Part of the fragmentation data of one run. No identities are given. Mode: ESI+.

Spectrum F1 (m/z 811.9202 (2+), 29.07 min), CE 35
ProductMz | I
----- | -----
737.131 | 100
680.916 | 38
737.962 | 23
680.142 | 21
789.002 | 21
723.469 | 13
1166.513 | 12
666.969 | 10
794.471 | 10
1165.538 | 9
1223.607 | 6
666.089 | 6
1067.524 | 6
728.531 | 5
793.746 | 5
1164.617 | 4
1066.484 | 4
1222.734 | 4
722.686 | 4
995.519 | 3
1065.571 | 3
1167.681 | 2
308.284 | 2
802.278 | 2

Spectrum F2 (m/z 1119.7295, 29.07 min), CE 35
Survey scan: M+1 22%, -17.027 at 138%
ProductMz | I
----- | -----
800.742 | 100
884.363 | 80
711.499 | 65
1101.151 | 48
795.351 | 41
1045.528 | 32
842.118 | 29
1019.202 | 23
598.627 | 18
1087.445 | 16
957.483 | 12

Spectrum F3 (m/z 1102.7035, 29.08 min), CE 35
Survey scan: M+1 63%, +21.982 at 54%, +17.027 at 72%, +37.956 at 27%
ProductMz | I
----- | -----
666.217 | 100
665.238 | 76
1084.577 | 32
648.239 | 31
647.259 | 22
486.299 | 18
892.395 | 15
1044.273 | 15
607.191 | 11
485.219 | 9
608.169 | 8
989.396 | 6
746.394 | 6
893.477 | 5
1074.461 | 5
391.184 | 4
339.194 | 4
971.501 | 4
599.322 | 4
875.097 | 4
874.016 | 4
514.312 | 3
372.176 | 3
876.383 | 3
632.956 | 3
632.190 | 3
817.284 | 3
487.288 | 2

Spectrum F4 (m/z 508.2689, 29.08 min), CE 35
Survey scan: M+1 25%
ProductMz | I
----- | -----
367.214 | 100
490.180 | 20
293.329 | 10
447.195 | 6
429.289 | 4
349.166 | 4
472.373 | 4
267.218 | 2

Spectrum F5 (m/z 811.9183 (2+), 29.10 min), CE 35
ProductMz | I
----- | -----
737.421 | 100
680.706 | 47
736.720 | 32
788.863 | 22
1166.595 | 15
723.339 | 13
1165.721 | 13
794.189 | 12
666.758 | 12
679.904 | 12
681.465 | 11
1223.567 | 6
789.504 | 6
1164.748 | 6
1222.567 | 5
1067.584 | 5
728.918 | 5
1167.500 | 5
722.683 | 5
1066.505 | 4
802.668 | 4
667.530 | 3
995.500 | 3
724.108 | 3
738.534 | 3
728.147 | 3
1065.606 | 3
996.480 | 3

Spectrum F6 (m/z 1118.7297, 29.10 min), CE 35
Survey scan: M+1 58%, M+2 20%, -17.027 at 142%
ProductMz | I
----- | -----
920.082 | 100
893.983 | 62
1073.870 | 46
848.522 | 45
1100.408 | 45
956.385 | 33
1058.418 | 27
655.321 | 22

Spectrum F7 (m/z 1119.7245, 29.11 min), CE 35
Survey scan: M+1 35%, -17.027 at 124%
ProductMz | I
----- | -----
939.595 | 100
1019.320 | 79
954.567 | 78
1018.020 | 69
777.171 | 62
823.222 | 49
1075.538 | 42
1083.561 | 39
884.994 | 37
685.476 | 34
485.299 | 29
840.313 | 26
795.139 | 25

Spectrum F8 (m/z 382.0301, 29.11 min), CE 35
ProductMz | I
----- | -----
313.959 | 100

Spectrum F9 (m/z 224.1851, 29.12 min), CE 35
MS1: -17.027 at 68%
ProductMz | I
----- | -----
207.108 | 100
208.040 | 53
183.085 | 30
197.009 | 24
210.079 | 14
191.051 | 13
189.122 | 11
192.836 | 10
182.202 | 7
165.081 | 7
188.137 | 7
152.070 | 6
179.155 | 6
196.080 | 5
200.770 | 5
161.157 | 5
180.859 | 5
167.877 | 4
162.031 | 2
124.110 | 2

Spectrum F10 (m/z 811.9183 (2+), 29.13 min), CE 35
ProductMz | I
----- | -----
737.500 | 100
680.763 | 49
736.836 | 37
788.951 | 21
1166.560 | 15
666.703 | 13
680.040 | 12
723.422 | 12
794.280 | 12
681.528 | 11
1165.582 | 10
1223.530 | 8
1067.502 | 7
722.751 | 7
802.683 | 7
1222.540 | 6
995.528 | 6
1164.693 | 6
738.422 | 5
1066.428 | 5
728.531 | 4
1167.432 | 3
672.166 | 3
1068.434 | 2
996.487 | 2

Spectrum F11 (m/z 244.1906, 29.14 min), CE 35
ProductMz | I
----- | -----
226.130 | 100

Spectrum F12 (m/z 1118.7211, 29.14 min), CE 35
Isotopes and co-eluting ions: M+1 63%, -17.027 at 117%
ProductMz | I
----- | -----
665.468 | 100
938.503 | 90
794.504 | 88

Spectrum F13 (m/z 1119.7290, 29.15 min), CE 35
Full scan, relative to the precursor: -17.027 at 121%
ProductMz | I
----- | -----
957.129 | 100
987.772 | 27
795.216 | 24
837.767 | 9

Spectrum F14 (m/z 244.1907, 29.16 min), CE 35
ProductMz | I
----- | -----
226.192 | 100

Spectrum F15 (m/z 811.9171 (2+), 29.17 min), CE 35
ProductMz | I
----- | -----
737.533 | 100
680.952 | 53
736.789 | 52
788.822 | 23
680.171 | 21
1166.519 | 18
723.466 | 15
794.175 | 13
1165.531 | 12
666.874 | 9
789.497 | 8
1223.484 | 7
728.614 | 7
1164.531 | 7
1067.483 | 6
666.139 | 6
1222.578 | 5
1066.338 | 5
1167.640 | 5
996.462 | 4
722.673 | 4
795.186 | 4
1065.381 | 3
995.441 | 3
803.018 | 3
308.255 | 3
1221.575 | 3
681.995 | 3

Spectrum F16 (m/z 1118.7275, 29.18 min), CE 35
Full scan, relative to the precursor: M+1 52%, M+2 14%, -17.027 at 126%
ProductMz | I
----- | -----
1090.791 | 100
1082.203 | 42
1100.484 | 32
630.010 | 30
955.927 | 28
749.170 | 19
860.292 | 19
1085.790 | 19
809.395 | 13

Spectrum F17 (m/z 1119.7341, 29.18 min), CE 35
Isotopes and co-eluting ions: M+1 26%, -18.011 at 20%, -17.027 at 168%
ProductMz | I
----- | -----
776.590 | 100
1003.422 | 81
937.513 | 80
400.312 | 67
956.900 | 65
831.258 | 62
1023.262 | 51

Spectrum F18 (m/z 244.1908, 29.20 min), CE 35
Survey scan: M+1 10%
ProductMz | I
----- | -----
226.172 | 100

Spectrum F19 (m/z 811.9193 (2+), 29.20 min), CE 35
ProductMz | I
----- | -----
737.466 | 100
680.952 | 45
736.638 | 30
789.064 | 24
680.143 | 20
723.219 | 18
1166.482 | 14
1165.588 | 13
666.869 | 10
794.510 | 10
1223.565 | 7
1164.552 | 6
1222.544 | 6
1067.480 | 6
1066.540 | 6
793.737 | 6
728.160 | 5
671.985 | 4
666.079 | 4
1065.472 | 4
1167.481 | 3
802.586 | 3
738.397 | 3
729.000 | 3
681.981 | 3
723.936 | 3
996.440 | 2
1221.494 | 2

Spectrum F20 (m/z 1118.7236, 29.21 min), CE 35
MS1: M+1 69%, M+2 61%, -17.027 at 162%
ProductMz | I
----- | -----
956.549 | 100
575.855 | 53
683.891 | 41
844.053 | 36
1091.719 | 31
794.586 | 24
583.247 | 17

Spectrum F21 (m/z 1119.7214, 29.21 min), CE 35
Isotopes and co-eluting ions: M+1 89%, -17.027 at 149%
ProductMz | I
----- | -----
957.003 | 100
795.484 | 79
929.998 | 72
939.661 | 54
921.618 | 41
777.553 | 40
635.314 | 26
697.265 | 20
390.388 | 9

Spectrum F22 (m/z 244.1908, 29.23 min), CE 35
ProductMz | I
----- | -----
226.147 | 100

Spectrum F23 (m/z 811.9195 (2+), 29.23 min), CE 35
ProductMz | I
----- | -----
737.420 | 100
680.861 | 35
736.671 | 34
680.236 | 18
723.224 | 14
788.804 | 13
1166.529 | 13
1165.637 | 11
794.115 | 9
666.377 | 9
681.518 | 9
666.993 | 7
1223.490 | 7
789.487 | 7
1164.566 | 7
802.645 | 5
1066.399 | 5
1067.455 | 5
728.593 | 4
738.414 | 3
1222.533 | 3
1167.561 | 3
723.902 | 3
727.660 | 3
1065.415 | 3
795.145 | 3
995.699 | 2
308.308 | 2

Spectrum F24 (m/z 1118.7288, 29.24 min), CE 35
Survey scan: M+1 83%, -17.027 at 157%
ProductMz | I
----- | -----
1018.607 | 100
793.260 | 76
794.342 | 71
1100.346 | 44
856.496 | 41
861.017 | 31
647.515 | 27
680.419 | 25

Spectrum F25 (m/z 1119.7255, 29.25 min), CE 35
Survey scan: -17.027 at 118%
ProductMz | I
----- | -----
957.309 | 100
783.913 | 70
795.041 | 54
1075.511 | 53
996.442 | 29
1047.351 | 22
1101.452 | 19
921.371 | 14
1033.211 | 13
372.280 | 9

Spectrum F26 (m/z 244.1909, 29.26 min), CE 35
ProductMz | I
----- | -----
226.143 | 100

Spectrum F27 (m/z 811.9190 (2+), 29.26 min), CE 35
ProductMz | I
----- | -----
737.336 | 100
680.312 | 37
681.039 | 33
736.676 | 32
737.977 | 31
788.976 | 28
1166.496 | 19
794.132 | 14
667.007 | 14
723.544 | 13
1165.639 | 12
666.122 | 10
1066.514 | 8
1223.534 | 8
802.741 | 8
1164.396 | 7
1067.526 | 6
1222.511 | 6
722.719 | 5
728.998 | 5
681.977 | 5
995.350 | 5
728.070 | 4
1167.515 | 4
794.954 | 3
996.519 | 3
994.478 | 3
308.251 | 3

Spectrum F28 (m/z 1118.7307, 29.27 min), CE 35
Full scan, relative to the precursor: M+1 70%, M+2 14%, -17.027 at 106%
ProductMz | I
----- | -----
977.550 | 100
895.828 | 81
1091.911 | 77
666.571 | 59
1068.136 | 59
1076.457 | 49
610.150 | 45
907.467 | 42
924.309 | 32
776.393 | 32
809.201 | 14

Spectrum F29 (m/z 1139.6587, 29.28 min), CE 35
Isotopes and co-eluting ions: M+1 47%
ProductMz | I
----- | -----
1081.517 | 100
1121.616 | 34
1082.669 | 4
1010.468 | 4
1053.610 | 2
1111.605 | 2

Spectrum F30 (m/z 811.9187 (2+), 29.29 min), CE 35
ProductMz | I
----- | -----
737.478 | 100
680.586 | 53
736.656 | 29
788.907 | 19
666.570 | 13
794.160 | 12
1166.554 | 12
723.459 | 11
1165.594 | 9
681.514 | 8
1223.562 | 7
1066.455 | 6
802.566 | 6
1067.571 | 5
789.565 | 5
667.357 | 4
1164.479 | 4
728.301 | 4
722.716 | 4
1222.625 | 3
1065.359 | 3
995.443 | 3
1167.597 | 3
729.183 | 2
795.008 | 2
994.705 | 2
738.591 | 2
671.622 | 2

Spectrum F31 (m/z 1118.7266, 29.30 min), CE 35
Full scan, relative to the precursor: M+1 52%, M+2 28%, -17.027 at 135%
ProductMz | I
----- | -----
862.475 | 100
827.365 | 95
794.168 | 82
665.023 | 80
365.317 | 73
989.003 | 64
1058.012 | 61
921.395 | 51
938.442 | 42
1101.324 | 17

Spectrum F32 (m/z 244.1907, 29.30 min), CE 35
ProductMz | I
----- | -----
226.186 | 100
201.979 | 24
216.150 | 4
209.108 | 3

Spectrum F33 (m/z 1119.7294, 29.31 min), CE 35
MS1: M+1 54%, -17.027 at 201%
ProductMz | I
----- | -----
795.567 | 100
957.279 | 60
962.586 | 32
891.188 | 31
937.433 | 26
715.599 | 24
663.292 | 15
641.409 | 14

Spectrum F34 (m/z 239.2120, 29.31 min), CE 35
ProductMz | I
----- | -----
133.174 | 100
229.873 | 58
221.018 | 47
203.109 | 43
195.163 | 36
201.991 | 33
176.940 | 29
208.016 | 27
197.963 | 19
166.957 | 16
188.142 | 15
108.987 | 14
88.031 | 13
171.219 | 13
205.104 | 9
151.190 | 8
71.096 | 7
181.045 | 7
183.049 | 6
223.158 | 5
143.081 | 4
179.199 | 4
211.085 | 3
215.896 | 3
212.220 | 3

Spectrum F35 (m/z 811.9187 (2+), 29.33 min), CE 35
ProductMz | I
----- | -----
737.581 | 100
736.889 | 76
680.939 | 64
789.010 | 33
680.163 | 30
1166.474 | 24
723.230 | 24
666.978 | 14
666.166 | 12
1165.498 | 11
793.849 | 9
794.551 | 9
1164.598 | 9
1223.602 | 9
728.206 | 8
1222.672 | 7
1066.557 | 7
1067.488 | 6
729.085 | 5
995.445 | 5
1065.531 | 4
1167.544 | 4
996.439 | 4
803.046 | 4
681.926 | 3
308.328 | 3
802.412 | 3
724.123 | 3

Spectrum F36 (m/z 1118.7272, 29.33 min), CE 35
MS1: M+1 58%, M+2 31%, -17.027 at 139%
ProductMz | I
----- | -----
622.451 | 100
957.000 | 99
901.728 | 57
956.238 | 45
1074.358 | 39
1099.194 | 30
902.431 | 28
723.304 | 28
794.241 | 23
1059.820 | 22

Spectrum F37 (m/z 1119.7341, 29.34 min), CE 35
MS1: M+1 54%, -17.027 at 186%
ProductMz | I
----- | -----
993.277 | 100
921.501 | 94
997.997 | 59
795.422 | 56
485.212 | 44
957.289 | 38
509.072 | 37
1081.909 | 31
1101.542 | 28
992.609 | 25
585.322 | 23
723.354 | 20
1091.878 | 13

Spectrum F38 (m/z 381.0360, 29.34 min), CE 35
ProductMz | I
----- | -----
312.956 | 100
311.957 | 31

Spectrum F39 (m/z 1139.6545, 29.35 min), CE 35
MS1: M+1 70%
ProductMz | I
----- | -----
1081.566 | 100
1121.551 | 41
1010.489 | 5
1082.680 | 3
1053.583 | 3
1111.518 | 2

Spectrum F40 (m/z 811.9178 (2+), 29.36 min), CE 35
ProductMz | I
----- | -----
737.554 | 100
736.846 | 58
680.335 | 41
681.074 | 39
788.832 | 27
1166.475 | 20
794.579 | 15
723.584 | 15
1165.495 | 13
667.017 | 13
728.596 | 11
1223.660 | 9
722.874 | 8
1222.691 | 7
789.527 | 7
802.480 | 6
1067.448 | 6
1164.483 | 6
666.119 | 6
1066.504 | 6
1167.489 | 5
738.488 | 4
996.396 | 4
308.335 | 3
1221.615 | 3
1065.563 | 3
793.629 | 3
671.761 | 3

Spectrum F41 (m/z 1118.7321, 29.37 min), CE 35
ProductMz | I
----- | -----
1100.351 | 100
681.322 | 76
793.934 | 72
860.806 | 62
1026.098 | 57
825.512 | 56
687.578 | 47
661.130 | 36
667.175 | 29
617.648 | 24
647.203 | 21
777.406 | 18
633.339 | 17

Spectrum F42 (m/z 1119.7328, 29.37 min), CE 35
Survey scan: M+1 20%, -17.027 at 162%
ProductMz | I
----- | -----
927.311 | 100
708.471 | 78
957.420 | 77
965.158 | 55
982.086 | 44
733.673 | 32
1083.465 | 31
885.659 | 26
564.435 | 19
893.595 | 17

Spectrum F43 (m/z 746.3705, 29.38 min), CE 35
ProductMz | I
----- | -----
584.262 | 100
566.324 | 24
728.241 | 8

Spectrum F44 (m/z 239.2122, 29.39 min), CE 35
ProductMz | I
----- | -----
221.224 | 100
197.204 | 69
183.198 | 64
201.182 | 62
131.106 | 58
202.037 | 50
203.148 | 38
193.177 | 32
196.108 | 31
166.877 | 28
208.183 | 28
151.179 | 27
168.142 | 24
89.115 | 23
204.756 | 23
198.047 | 19
218.963 | 19
211.192 | 19
222.226 | 17
180.963 | 17
142.950 | 9
225.255 | 9
135.054 | 8
158.927 | 7
94.878 | 6
156.130 | 5
212.112 | 4
87.093 | 4

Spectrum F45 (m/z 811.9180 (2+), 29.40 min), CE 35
ProductMz | I
----- | -----
737.437 | 100
680.699 | 54
736.673 | 33
788.957 | 26
666.582 | 17
1166.575 | 16
723.312 | 13
794.144 | 12
1165.527 | 12
681.425 | 10
679.808 | 8
1066.608 | 8
1223.517 | 7
1222.528 | 6
722.601 | 6
802.574 | 5
1164.481 | 5
1067.540 | 4
728.672 | 4
995.511 | 4
724.099 | 3
996.424 | 3
795.101 | 3
1167.676 | 3
667.579 | 3
308.240 | 2
1360.450 | 2
1065.473 | 2

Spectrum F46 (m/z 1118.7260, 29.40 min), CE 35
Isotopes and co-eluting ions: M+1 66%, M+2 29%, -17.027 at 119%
ProductMz | I
----- | -----
956.503 | 100
682.407 | 72
1100.559 | 62
1013.793 | 35
764.326 | 23
938.287 | 23

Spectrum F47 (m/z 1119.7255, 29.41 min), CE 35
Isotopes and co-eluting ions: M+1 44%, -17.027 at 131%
ProductMz | I
----- | -----
957.341 | 100
795.344 | 43
507.212 | 31
817.324 | 30
939.649 | 27
893.376 | 24
401.081 | 11

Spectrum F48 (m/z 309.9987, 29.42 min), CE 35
ProductMz | I
----- | -----
281.972 | 100
246.015 | 60
267.982 | 38
244.023 | 29
203.992 | 18
202.021 | 8
247.091 | 7
209.069 | 6
208.066 | 6
175.073 | 4
177.033 | 4
239.985 | 3
211.169 | 3
114.114 | 2
210.129 | 2

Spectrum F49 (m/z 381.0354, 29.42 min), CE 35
ProductMz | I
----- | -----
313.004 | 100
312.006 | 32

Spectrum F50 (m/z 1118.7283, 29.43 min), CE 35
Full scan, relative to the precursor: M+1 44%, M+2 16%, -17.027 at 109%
ProductMz | I
----- | -----
1032.868 | 100
794.513 | 52
784.147 | 47
875.439 | 46

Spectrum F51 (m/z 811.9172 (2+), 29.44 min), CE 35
ProductMz | I
----- | -----
737.154 | 100
680.965 | 36
737.995 | 19
680.151 | 18
788.824 | 17
1166.503 | 14
666.962 | 10
723.423 | 10
794.162 | 10
1165.549 | 8
728.543 | 8
1223.558 | 6
666.064 | 5
1164.524 | 5
1067.506 | 4
1066.489 | 4
789.564 | 4
1222.613 | 4
802.540 | 3
995.472 | 3
1167.545 | 3
1065.456 | 3
722.716 | 2

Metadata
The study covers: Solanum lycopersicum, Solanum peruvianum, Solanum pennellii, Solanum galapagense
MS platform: LTQ-FT (Thermo Fisher Scientific)
This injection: tissue: fruit; organism: Solanum lycopersicum; cultivar: Micro-Tom
Title: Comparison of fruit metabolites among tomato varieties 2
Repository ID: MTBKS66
